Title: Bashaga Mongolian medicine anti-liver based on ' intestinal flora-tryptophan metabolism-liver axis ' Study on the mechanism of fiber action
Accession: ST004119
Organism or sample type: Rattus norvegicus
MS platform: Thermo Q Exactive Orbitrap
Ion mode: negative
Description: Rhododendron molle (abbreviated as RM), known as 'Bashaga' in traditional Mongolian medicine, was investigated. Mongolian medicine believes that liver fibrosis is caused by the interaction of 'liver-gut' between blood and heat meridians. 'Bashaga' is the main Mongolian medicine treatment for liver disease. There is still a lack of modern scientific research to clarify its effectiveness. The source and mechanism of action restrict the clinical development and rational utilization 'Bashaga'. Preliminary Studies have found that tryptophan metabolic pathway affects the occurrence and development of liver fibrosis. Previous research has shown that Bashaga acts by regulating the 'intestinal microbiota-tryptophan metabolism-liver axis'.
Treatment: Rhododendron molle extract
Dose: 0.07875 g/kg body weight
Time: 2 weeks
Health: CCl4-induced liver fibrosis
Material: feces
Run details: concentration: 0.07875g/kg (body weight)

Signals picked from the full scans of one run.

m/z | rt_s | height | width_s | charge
421.1900 | 336 | 3.4e5 | 10 | -
578.2188 | 336 | 3.0e5 | 21 | -
325.2019 | 336 | 2.8e5 | 21 | -
166.0216 | 336 | 2.4e5 | 23 | -
423.2750 | 336 | 2.1e5 | 23 | -
585.3093 | 336 | 2.0e5 | 17 | -
419.2434 | 336 | 2.0e5 | 15 | -
391.2141 | 336 | 2.0e5 | 17 | -
511.3633 | 336 | 9.1e4 | 25 | -
523.2732 | 338 | 5.5e5 | 12 | -
821.5330 | 338 | 5.1e5 | 15 | -
488.3099 | 338 | 4.9e5 | 10 | -
381.2307 | 338 | 4.5e5 | 10 | -
555.2991 | 338 | 4.5e5 | 12 | -
719.4131 | 338 | 4.3e5 | 8 | -
505.2654 | 338 | 4.3e5 | 17 | 1
851.5526 | 338 | 4.2e5 | 10 | -
112.9843 | 338 | 4.2e5 | 27 | -
513.3423 | 338 | 4.2e5 | 8 | -
657.4578 | 338 | 3.7e5 | 10 | -
479.3379 | 338 | 3.7e5 | 34 | -
655.4429 | 338 | 3.7e5 | 10 | -
589.2303 | 338 | 3.6e5 | 12 | -
841.6183 | 338 | 3.6e5 | 10 | 1
479.3018 | 338 | 3.4e5 | 10 | -
935.5164 | 338 | 3.2e5 | 8 | -
891.4976 | 338 | 2.0e5 | 8 | -
549.3430 | 338 | 1.9e5 | 19 | -
527.3041 | 338 | 1.8e5 | 25 | -
439.2715 | 338 | 1.8e5 | 12 | -
951.4891 | 338 | 1.8e5 | 10 | -
507.2961 | 338 | 1.8e5 | 10 | -
495.3693 | 338 | 1.5e5 | 55 | -
587.3256 | 338 | 1.5e5 | 27 | -
549.2885 | 338 | 1.5e5 | 15 | -
429.2588 | 338 | 1.3e5 | 10 | -
467.3005 | 338 | 1.3e5 | 17 | -
311.1688 | 338 | 1.3e5 | 14 | -
529.3202 | 338 | 1.2e5 | 12 | -
924.5035 | 338 | 1.1e5 | 17 | -
525.3248 | 338 | 1.1e5 | 12 | -
513.2886 | 340 | 5.5e5 | 10 | -
280.1243 | 340 | 5.5e5 | 23 | 2
531.2965 | 340 | 5.2e5 | 10 | -
897.5311 | 340 | 5.2e5 | 10 | 1
523.3094 | 340 | 5.1e5 | 10 | -
498.3190 | 340 | 4.8e5 | 8 | -
375.1843 | 340 | 4.6e5 | 10 | -
509.3120 | 340 | 4.6e5 | 8 | -
160.0241 | 340 | 4.6e5 | 10 | -
517.3164 | 340 | 4.4e5 | 21 | -
873.5470 | 340 | 4.4e5 | 8 | 1
545.2096 | 340 | 4.3e5 | 10 | -
453.2629 | 340 | 4.2e5 | 8 | -
527.1872 | 340 | 4.1e5 | 23 | -
511.3276 | 340 | 4.1e5 | 10 | -
417.1954 | 340 | 3.9e5 | 10 | -
509.3481 | 340 | 3.6e5 | 38 | -
843.6335 | 340 | 3.5e5 | 8 | -
555.3531 | 340 | 3.4e5 | 12 | -
585.4012 | 340 | 3.2e5 | 12 | -
529.2834 | 340 | 3.2e5 | 10 | -
551.2450 | 340 | 3.1e5 | 8 | -
353.1999 | 340 | 3.0e5 | 10 | -
109.3229 | 340 | 2.8e5 | 8 | -
491.2104 | 340 | 2.4e5 | 21 | -
103.3320 | 340 | 2.1e5 | 8 | -
535.2201 | 340 | 1.9e5 | 17 | -
557.3693 | 340 | 1.9e5 | 19 | -
557.3146 | 340 | 1.9e5 | 12 | -
605.2029 | 340 | 1.9e5 | 25 | -
103.3338 | 340 | 1.9e5 | 10 | -
543.2990 | 340 | 1.7e5 | 21 | -
541.2825 | 340 | 1.6e5 | 10 | -
493.2619 | 340 | 1.4e5 | 10 | -
535.3641 | 340 | 1.4e5 | 55 | -
549.2058 | 340 | 1.3e5 | 17 | -
484.2785 | 340 | 1.2e5 | 12 | -
397.2597 | 340 | 1.1e5 | 14 | -
509.2578 | 340 | 1.1e5 | 21 | -
439.1797 | 340 | 1.1e5 | 10 | -
547.2070 | 340 | 1.1e5 | 27 | -
311.1501 | 340 | 9.9e4 | 10 | -
476.2630 | 342 | 5.4e5 | 12 | -
135.9698 | 342 | 5.1e5 | 27 | -
505.3535 | 342 | 4.6e5 | 12 | -
527.2596 | 342 | 4.4e5 | 14 | 1
337.2053 | 342 | 3.2e5 | 15 | -
449.2433 | 342 | 3.1e5 | 12 | -
309.1741 | 342 | 2.7e5 | 10 | -
433.2595 | 342 | 2.7e5 | 10 | -
465.2860 | 342 | 1.9e5 | 17 | -
443.2800 | 342 | 1.9e5 | 15 | -
571.3293 | 342 | 1.6e5 | 21 | -
469.3286 | 344 | 4.7e5 | 8 | -
449.2915 | 344 | 4.2e5 | 13 | -
554.2051 | 344 | 3.6e5 | 12 | -
403.2847 | 344 | 3.2e5 | 6 | -
383.2413 | 344 | 2.3e5 | 10 | -
462.3207 | 344 | 1.4e5 | 13 | -
544.2505 | 344 | 1.1e5 | 19 | -
459.1789 | 346 | 2.5e5 | 8 | -
659.3180 | 346 | 2.5e5 | 6 | -
534.3073 | 346 | 2.2e5 | 8 | 1
572.3416 | 346 | 1.7e5 | 8 | -
481.3169 | 346 | 1.0e5 | 26 | -
549.2521 | 348 | 5.1e5 | 11 | 1
633.3020 | 348 | 3.2e5 | 8 | -
591.3185 | 348 | 2.3e5 | 9 | -
605.2769 | 348 | 2.2e5 | 11 | 1
171.8333 | 348 | 2.0e5 | 19 | -
558.3644 | 348 | 1.8e5 | 11 | -
260.7717 | 348 | 1.3e5 | 15 | -
355.2489 | 348 | 1.2e5 | 8 | -
451.3065 | 348 | 1.1e5 | 9 | -
553.3746 | 348 | 9.9e4 | 24 | -
586.4025 | 348 | 4.4e4 | 11 | -
863.6032 | 351 | 5.0e5 | 9 | 1
403.2488 | 351 | 4.1e5 | 9 | -
407.2109 | 351 | 3.5e5 | 11 | 1
879.6343 | 351 | 2.2e5 | 11 | -
554.1239 | 351 | 2.2e5 | 9 | -
552.1272 | 351 | 2.2e5 | 11 | -
178.9769 | 351 | 1.0e5 | 26 | -
679.3013 | 351 | 9.7e4 | 9 | -
508.3358 | 351 | 8.9e4 | 13 | -
136.8709 | 351 | 8.4e4 | 11 | -
123.9006 | 351 | 7.8e4 | 15 | -
544.1581 | 351 | 4.1e4 | 17 | -
287.2227 | 353 | 5.8e5 | 9 | 1
309.2072 | 353 | 1.1e5 | 19 | -
483.2912 | 353 | 9.6e4 | 6 | -
307.1915 | 355 | 4.6e5 | 11 | -
584.2842 | 355 | 2.1e5 | 8 | -
475.2679 | 355 | 1.4e5 | 9 | -
511.3860 | 355 | 1.3e5 | 11 | -
206.9721 | 355 | 6.5e4 | 24 | -
562.3021 | 355 | 6.1e4 | 15 | -
476.3094 | 355 | 5.9e4 | 21 | -
264.7665 | 355 | 5.9e4 | 36 | -
175.9586 | 355 | 5.5e4 | 24 | -
446.2991 | 355 | 5.2e4 | 17 | -
452.2651 | 357 | 5.3e5 | 8 | -
221.1541 | 357 | 4.9e5 | 8 | -
567.2949 | 357 | 4.9e5 | 11 | 1
489.3589 | 357 | 3.8e5 | 13 | 1
435.2437 | 357 | 2.1e5 | 8 | -
365.2331 | 357 | 1.7e5 | 8 | -
361.1636 | 357 | 1.7e5 | 13 | -
435.3074 | 357 | 1.7e5 | 11 | -
552.1083 | 357 | 1.7e5 | 11 | -
299.2590 | 357 | 1.7e5 | 13 | -
494.3967 | 357 | 1.6e5 | 8 | -
220.1463 | 357 | 7.6e4 | 6 | -
441.2856 | 357 | 7.3e4 | 17 | -
553.3395 | 357 | 5.4e4 | 19 | -
535.1999 | 359 | 5.6e5 | 11 | 1
243.8990 | 359 | 4.3e5 | 21 | -
474.2476 | 359 | 3.5e5 | 8 | -
513.3433 | 359 | 2.5e5 | 15 | -
519.2274 | 359 | 2.5e5 | 15 | -
540.3072 | 359 | 2.3e5 | 11 | -
447.2279 | 359 | 2.0e5 | 8 | -
245.8944 | 359 | 1.8e5 | 19 | -
569.1799 | 359 | 1.6e5 | 8 | -
542.1609 | 359 | 1.5e5 | 8 | -
550.1112 | 359 | 1.5e5 | 13 | -
279.1601 | 359 | 1.4e5 | 9 | -
552.1895 | 359 | 1.4e5 | 9 | -
158.9775 | 359 | 1.3e5 | 30 | -
335.2228 | 359 | 1.2e5 | 24 | -
875.6031 | 359 | 1.1e5 | 9 | -
471.2417 | 359 | 1.0e5 | 8 | -
512.3238 | 359 | 9.7e4 | 38 | -
603.1874 | 359 | 8.5e4 | 8 | -
578.1817 | 359 | 8.4e4 | 6 | -
503.2498 | 359 | 8.3e4 | 8 | -
308.1194 | 359 | 7.9e4 | 24 | -
363.2180 | 359 | 7.7e4 | 9 | -
476.3459 | 359 | 7.3e4 | 13 | -
251.2016 | 359 | 6.8e4 | 11 | -
478.3614 | 359 | 6.5e4 | 19 | -
587.2144 | 359 | 6.2e4 | 8 | -
161.8415 | 359 | 2.7e4 | 11 | -
463.3431 | 361 | 4.6e5 | 30 | 1
443.2468 | 361 | 1.8e5 | 11 | -
455.2807 | 361 | 1.2e5 | 15 | -
379.2155 | 361 | 1.0e5 | 13 | -
386.2915 | 361 | 9.0e4 | 13 | -
188.8606 | 361 | 8.1e4 | 62 | -
451.3330 | 361 | 8.1e4 | 13 | -
219.8449 | 361 | 7.5e4 | 19 | -
239.9032 | 361 | 7.0e4 | 11 | -
379.2491 | 361 | 6.2e4 | 51 | -
349.2023 | 361 | 5.9e4 | 9 | -
510.3521 | 361 | 5.9e4 | 17 | -
521.2592 | 361 | 5.8e4 | 21 | -
551.3590 | 361 | 5.2e4 | 43 | -
489.2858 | 361 | 5.1e4 | 26 | -
136.9086 | 361 | 4.8e4 | 13 | -
511.3652 | 361 | 4.7e4 | 11 | -
215.8798 | 361 | 4.5e4 | 19 | -
387.2542 | 363 | 5.1e5 | 11 | 1
225.9261 | 363 | 3.0e5 | 28 | -
208.9358 | 363 | 2.2e5 | 80 | -
531.2996 | 363 | 1.7e5 | 9 | -
213.9160 | 363 | 1.3e5 | 15 | -
643.3230 | 363 | 7.0e4 | 13 | -
181.9166 | 363 | 6.2e4 | 30 | -
149.9121 | 363 | 5.6e4 | 11 | -
180.8988 | 363 | 5.2e4 | 11 | -
336.8587 | 363 | 4.1e4 | 9 | -
129.9746 | 366 | 1.1e5 | 78 | -
216.0126 | 366 | 8.8e4 | 32 | -
325.1654 | 366 | 6.9e4 | 11 | -
331.2489 | 366 | 5.5e4 | 17 | -
359.2256 | 366 | 5.2e4 | 13 | -
209.0659 | 366 | 4.4e4 | 17 | -
401.0876 | 366 | 4.3e4 | 28 | -
201.8472 | 368 | 2.6e5 | 86 | -
570.3045 | 368 | 1.8e5 | 9 | -
465.2978 | 368 | 1.7e5 | 13 | -
505.3174 | 368 | 1.4e5 | 19 | -
162.0187 | 368 | 1.3e5 | 274 | -
455.2674 | 368 | 1.2e5 | 9 | -
545.3143 | 368 | 1.1e5 | 21 | -
419.2918 | 368 | 1.1e5 | 19 | -
425.2003 | 368 | 7.5e4 | 24 | -
493.2629 | 368 | 7.3e4 | 17 | -
191.8543 | 370 | 3.1e5 | 84 | -
476.2637 | 370 | 2.6e5 | 13 | 1
145.8611 | 370 | 2.6e5 | 84 | -
185.8648 | 370 | 2.1e5 | 84 | -
371.1537 | 370 | 2.0e5 | 9 | -
277.1807 | 370 | 1.9e5 | 9 | -
139.8716 | 370 | 1.7e5 | 84 | -
448.3147 | 370 | 1.3e5 | 21 | -
622.1886 | 370 | 1.2e5 | 19 | -
549.2894 | 370 | 8.7e4 | 13 | -
200.8494 | 370 | 7.0e4 | 24 | -
481.2990 | 370 | 4.9e4 | 49 | -
372.1665 | 372 | 2.3e5 | 9 | -
584.2128 | 372 | 2.2e5 | 11 | -
176.8252 | 372 | 2.1e5 | 107 | -
222.8736 | 372 | 1.8e5 | 28 | -
361.2056 | 372 | 1.7e5 | 19 | -
351.1842 | 372 | 1.0e5 | 15 | -
377.1586 | 372 | 1.0e5 | 9 | -
498.2972 | 372 | 9.4e4 | 13 | -
198.8525 | 372 | 9.0e4 | 65 | -
211.1334 | 372 | 8.7e4 | 26 | -
329.0281 | 372 | 7.8e4 | 39 | -
401.2346 | 372 | 5.9e4 | 26 | -
499.3260 | 372 | 4.3e4 | 24 | -
357.2647 | 372 | 4.0e4 | 21 | -
505.2390 | 374 | 4.9e5 | 11 | 1
851.6390 | 374 | 4.2e5 | 6 | -
863.6023 | 374 | 3.6e5 | 11 | -
609.1903 | 374 | 3.6e5 | 6 | 1
483.2772 | 374 | 3.2e5 | 11 | -
391.3068 | 374 | 2.8e5 | 13 | -
449.2436 | 374 | 2.7e5 | 15 | 1
841.6185 | 374 | 2.6e5 | 13 | 1
473.2917 | 374 | 2.5e5 | 11 | -
598.1922 | 374 | 2.3e5 | 9 | -
539.2167 | 374 | 2.3e5 | 15 | -
391.0818 | 374 | 1.6e5 | 13 | -
483.3129 | 374 | 1.6e5 | 9 | -
159.8776 | 374 | 1.5e5 | 71 | -
480.3414 | 374 | 1.1e5 | 26 | -
545.2104 | 374 | 1.0e5 | 11 | -
281.1758 | 374 | 9.4e4 | 9 | -
491.2781 | 374 | 4.6e4 | 11 | -
511.2142 | 374 | 3.4e4 | 13 | -
534.1919 | 376 | 5.3e5 | 13 | -
475.2474 | 376 | 4.3e5 | 17 | -
837.4955 | 376 | 4.2e5 | 9 | 1
552.1270 | 376 | 3.8e5 | 15 | -
487.1735 | 376 | 3.7e5 | 9 | -
136.8620 | 376 | 3.7e5 | 19 | -
527.2598 | 376 | 3.4e5 | 17 | 1
554.1234 | 376 | 3.2e5 | 15 | -
567.2627 | 376 | 3.1e5 | 8 | -
867.5285 | 376 | 3.0e5 | 9 | 1
626.2182 | 376 | 3.0e5 | 6 | -
516.1502 | 376 | 2.8e5 | 11 | -
599.1984 | 376 | 2.4e5 | 9 | -
821.5334 | 376 | 2.3e5 | 9 | -
544.1769 | 376 | 2.3e5 | 11 | -
481.1809 | 376 | 2.2e5 | 11 | -
505.2649 | 376 | 2.1e5 | 15 | -
527.1490 | 376 | 2.1e5 | 9 | -
559.1972 | 376 | 1.9e5 | 17 | -
517.1561 | 376 | 1.9e5 | 11 | -
153.8989 | 376 | 1.9e5 | 56 | -
532.2130 | 376 | 1.7e5 | 13 | -
345.2102 | 376 | 1.7e5 | 13 | -
383.2417 | 376 | 1.6e5 | 17 | -
529.1470 | 376 | 1.6e5 | 9 | -
126.8797 | 376 | 1.5e5 | 13 | -
508.2005 | 376 | 1.5e5 | 15 | -
879.6330 | 376 | 1.5e5 | 8 | -
538.2340 | 376 | 1.5e5 | 15 | -
571.1962 | 376 | 1.5e5 | 13 | -
158.8457 | 376 | 1.4e5 | 43 | -
544.2506 | 376 | 1.3e5 | 15 | -
525.1521 | 376 | 1.3e5 | 11 | -
873.5470 | 376 | 1.2e5 | 9 | 1
563.2669 | 376 | 1.2e5 | 9 | -
667.4767 | 376 | 1.2e5 | 22 | -
572.3422 | 376 | 1.1e5 | 6 | -
499.2729 | 376 | 1.1e5 | 11 | -
519.1544 | 376 | 1.0e5 | 9 | -
836.4878 | 376 | 9.9e4 | 13 | -
653.3724 | 376 | 4.6e4 | 9 | -
170.8284 | 376 | 4.6e4 | 40 | -
543.2343 | 376 | 3.6e4 | 15 | -
111.0186 | 376 | 3.0e4 | 13 | -
287.2228 | 378 | 3.1e5 | 8 | -
480.2234 | 378 | 1.6e5 | 8 | -
555.3310 | 378 | 1.4e5 | 11 | -
518.1463 | 378 | 1.4e5 | 11 | -
137.0232 | 378 | 1.3e5 | 78 | -
556.1208 | 378 | 1.2e5 | 15 | -
243.1962 | 378 | 1.2e5 | 13 | -
492.2357 | 378 | 9.2e4 | 13 | -
166.8321 | 378 | 6.9e4 | 45 | -
134.8740 | 378 | 5.0e4 | 22 | -
237.0612 | 378 | 4.8e4 | 71 | -
146.0236 | 378 | 4.2e4 | 47 | -
606.2206 | 378 | 4.2e4 | 11 | -
537.2890 | 381 | 4.7e5 | 28 | 1
417.2283 | 381 | 4.3e5 | 13 | -
309.2069 | 381 | 1.4e5 | 15 | -
507.2783 | 381 | 1.3e5 | 17 | -
531.3000 | 381 | 1.3e5 | 8 | -
589.2296 | 381 | 1.3e5 | 17 | -
337.2385 | 381 | 1.3e5 | 13 | -
253.1445 | 381 | 7.7e4 | 21 | -
142.8674 | 381 | 6.4e4 | 71 | -
179.8409 | 381 | 6.3e4 | 21 | -
431.3165 | 383 | 1.8e5 | 8 | -
551.3044 | 383 | 1.8e5 | 26 | -
471.3442 | 383 | 1.5e5 | 11 | -
512.2993 | 383 | 1.3e5 | 9 | -
433.2953 | 383 | 1.1e5 | 13 | -
381.2312 | 383 | 5.9e4 | 17 | -
480.3782 | 383 | 5.4e4 | 17 | -
571.3093 | 383 | 5.1e4 | 11 | -
476.3090 | 383 | 5.0e4 | 11 | -
407.2441 | 383 | 3.5e4 | 13 | -
374.2448 | 385 | 5.4e5 | 9 | -
420.2503 | 385 | 5.3e5 | 6 | 1
124.8900 | 385 | 3.8e5 | 52 | -
170.8831 | 385 | 3.4e5 | 73 | -
102.9474 | 385 | 2.0e5 | 54 | -
389.2008 | 385 | 2.0e5 | 11 | -
485.2916 | 385 | 1.9e5 | 15 | 1
521.3484 | 385 | 1.8e5 | 15 | 1
462.3311 | 385 | 1.5e5 | 11 | -
163.9278 | 385 | 1.3e5 | 50 | -
333.2071 | 385 | 9.2e4 | 9 | -
149.9120 | 385 | 7.6e4 | 22 | -
166.8907 | 385 | 6.0e4 | 48 | -
144.9421 | 385 | 5.8e4 | 37 | -
585.4006 | 385 | 3.6e4 | 19 | -
186.8968 | 387 | 4.0e5 | 50 | -
188.8938 | 387 | 1.4e5 | 30 | -
343.2850 | 387 | 7.2e4 | 9 | -
643.3238 | 387 | 7.2e4 | 9 | -
435.3114 | 387 | 5.0e4 | 11 | -
543.2632 | 387 | 5.0e4 | 11 | -
226.8236 | 387 | 4.9e4 | 15 | -
494.3204 | 387 | 4.8e4 | 46 | -
488.3094 | 387 | 4.6e4 | 17 | -
441.2861 | 387 | 3.5e4 | 28 | -
453.2317 | 389 | 3.2e5 | 11 | 1
373.2052 | 389 | 2.4e5 | 9 | -
501.2892 | 389 | 2.4e5 | 11 | -
339.2539 | 389 | 1.8e5 | 13 | 1
265.2173 | 389 | 1.6e5 | 20 | -
565.2833 | 389 | 9.7e4 | 15 | -
659.3180 | 389 | 8.8e4 | 9 | -
271.1915 | 389 | 8.0e4 | 9 | -
618.3048 | 389 | 7.2e4 | 9 | -
192.9580 | 389 | 5.3e4 | 19 | -
541.3743 | 389 | 5.2e4 | 22 | -
258.9158 | 389 | 4.2e4 | 46 | -
443.3019 | 389 | 4.2e4 | 13 | -
209.0661 | 389 | 3.1e4 | 9 | -
583.3845 | 389 | 2.8e4 | 15 | -
283.1914 | 391 | 2.2e5 | 9 | -
235.9256 | 391 | 6.6e4 | 28 | -
496.4122 | 391 | 4.6e4 | 9 | -
527.2676 | 391 | 4.3e4 | 13 | -
193.9099 | 391 | 4.1e4 | 28 | -
321.9041 | 391 | 3.9e4 | 9 | -
176.0344 | 391 | 3.7e4 | 45 | -
349.2020 | 391 | 3.2e4 | 26 | -
247.8920 | 391 | 3.1e4 | 13 | -
